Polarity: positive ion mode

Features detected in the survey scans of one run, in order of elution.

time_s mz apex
425 130.010 2.2e1
427 130.014 2.0e1
428 158.005 2.7e1
428 102.018 1.4e1
428 307.072 5.2e1
429 374.271 7.1e1
429 360.254 5.6e1
429 692.298 2.8e1
429 171.100 2.7e1
429 301.057 1.8e1
429 235.161 6.6e1
429 311.206 5.3e1
429 133.103 3.4e1
429 107.089 2.0e1
429 328.227 1.6e1
430 367.165 6.7e1
430 177.125 6.1e1
430 346.244 6.1e1
430 708.312 5.3e1
430 159.119 5.2e1
430 311.209 4.9e1
430 387.131 4.5e1
430 1092.417 3.9e1
430 706.320 3.1e1
430 382.135 2.2e1
430 125.096 1.1e1
430 505.320 7.3e1
430 603.374 6.6e1
430 150.138 1.9e1
430 764.226 1.5e1
431 167.143 2.9e1
431 721.312 1.6e1
431 388.124 1.3e1
432 557.124 2.4e1
432 497.111 4.7e1
433 186.953 3.6e1
433 141.960 3.5e1
433 111.988 2.4e1
436 130.968 6.4e1
437 110.021 2.3e1
437 130.009 2.0e1
437 115.965 1.6e1
437 159.961 1.2e1
437 128.954 5.1e1
437 659.094 2.2e1
437 111.522 1.1e1
438 114.976 1.6e1
439 100.513 1.7e1
439 154.994 2.2e1
440 182.970 1.5e1
440 112.016 3.2e1
440 102.019 1.5e1
442 226.179 2.3e1
443 171.992 1.8e1
443 1461.130 1.4e1
444 112.021 2.5e1
444 143.958 1.3e1
444 141.964 3.6e1
444 432.080 1.4e1
447 115.966 1.6e1
448 111.985 1.8e1
448 100.511 1.7e1
449 186.958 4.5e1
449 102.013 1.7e1
450 114.972 1.1e1
451 130.011 1.9e1
451 165.125 7.0e1
452 147.116 5.5e1
452 283.050 3.2e1
452 238.058 2.1e1
452 323.068 4.7e1
452 166.124 1.2e1
452 145.942 1.2e1
453 613.256 3.1e1
454 376.284 5.8e1
455 700.362 1.4e1
455 625.416 4.2e1
455 699.373 3.4e1
455 308.075 2.8e1
455 383.155 1.4e1
455 111.085 1.1e1
455 521.249 1.1e1
456 159.117 7.2e1
456 196.138 6.1e1
456 489.323 6.0e1
456 135.118 5.3e1
456 369.184 4.8e1
456 1097.446 4.1e1
456 1100.471 3.8e1
456 386.148 3.1e1
456 253.060 2.0e1
456 667.365 1.6e1
456 131.083 1.2e1
456 348.254 6.2e1
456 133.101 4.5e1
456 721.352 3.3e1
456 167.144 3.3e1
456 1099.458 2.3e1
456 882.400 2.0e1
456 1069.503 1.8e1
